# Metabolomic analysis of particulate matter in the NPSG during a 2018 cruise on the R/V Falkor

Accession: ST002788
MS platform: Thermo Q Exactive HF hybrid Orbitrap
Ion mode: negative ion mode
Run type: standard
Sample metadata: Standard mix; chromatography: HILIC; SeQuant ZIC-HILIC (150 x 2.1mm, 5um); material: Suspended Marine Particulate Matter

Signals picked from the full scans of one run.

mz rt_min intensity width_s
207.953 21.46 1.9e5 10
866.713 21.48 6.2e5 17
772.245 21.48 6.0e5 13
171.960 21.48 4.4e5 23
644.288 21.48 3.2e5 14
629.785 21.48 3.1e5 16
630.795 21.48 3.1e5 27
568.835 21.48 2.9e5 4
230.924 21.48 2.6e5 5
803.736 21.48 2.5e5 11
237.932 21.48 2.4e5 11
459.841 21.48 2.4e5 9
71.982 21.48 2.3e5 13
202.073 21.48 2.2e5 12
172.062 21.48 2.1e5 9
346.388 21.48 2.0e5 4
402.885 21.48 1.9e5 7
144.056 21.48 1.8e5 5
588.810 21.49 4.4e5 15
761.249 21.49 4.3e5 21
724.763 21.49 4.2e5 13
61.017 21.49 3.6e5 6
792.744 21.49 3.3e5 19
527.831 21.49 2.9e5 9
399.371 21.49 2.5e5 6
139.993 21.49 1.7e5 4
781.744 21.51 3.7e5 9
470.838 21.51 3.6e5 19
609.789 21.51 3.4e5 19
663.808 21.51 2.4e5 10
377.382 21.51 2.4e5 25
243.919 21.51 2.2e5 4
